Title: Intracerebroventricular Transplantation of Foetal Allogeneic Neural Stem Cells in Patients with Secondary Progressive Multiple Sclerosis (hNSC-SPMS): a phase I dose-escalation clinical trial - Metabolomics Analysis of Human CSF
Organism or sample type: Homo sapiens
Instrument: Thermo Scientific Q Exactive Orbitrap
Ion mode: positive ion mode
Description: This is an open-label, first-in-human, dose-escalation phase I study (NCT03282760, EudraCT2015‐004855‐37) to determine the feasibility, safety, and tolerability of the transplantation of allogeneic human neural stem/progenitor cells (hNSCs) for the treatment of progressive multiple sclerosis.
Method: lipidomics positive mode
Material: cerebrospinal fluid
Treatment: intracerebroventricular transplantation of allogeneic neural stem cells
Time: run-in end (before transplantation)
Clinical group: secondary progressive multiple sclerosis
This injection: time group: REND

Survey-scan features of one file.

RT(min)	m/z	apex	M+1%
2.34	361.007	7.8e4	-
2.34	210.106	3.9e4	-
2.34	332.119	3.5e4	-
2.36	627.759	1.7e5	-
2.36	415.341	1.2e5	-
2.36	207.027	8.9e4	-
2.39	243.071	2.7e5	-
2.39	627.747	1.2e5	-
2.39	684.257	1.2e5	-
2.39	699.275	8.7e4	-
2.39	269.211	5.7e4	-
2.39	610.181	5.2e4	-
2.41	782.188	1.5e5	-
2.41	392.108	9.4e4	-
2.45	310.310	1.8e5	-
2.45	381.297	9.2e4	-
2.45	341.305	7.4e4	-
2.45	183.061	4.6e4	-
2.49	589.121	1.2e5	-
2.49	655.168	8.2e4	-
2.49	506.106	6.1e4	-
2.49	583.206	5.4e4	-
2.51	475.003	2.8e5	49
2.51	673.197	2.7e5	-
2.51	579.196	2.1e5	45
2.51	507.157	1.7e5	41
2.51	447.347	1.6e5	-
2.51	507.066	1.5e5	42
2.51	700.251	9.9e4	-
2.51	581.104	9.3e4	-
2.51	563.164	8.2e4	54
2.51	840.155	7.6e4	77
2.51	336.326	5.5e4	-
2.51	562.129	4.5e4	-
2.53	563.074	2.6e5	-
2.53	564.075	1.7e5	-
2.53	436.342	1.7e5	26
2.53	851.251	1.7e5	-
2.53	651.102	1.5e5	-
2.53	491.035	1.5e5	32
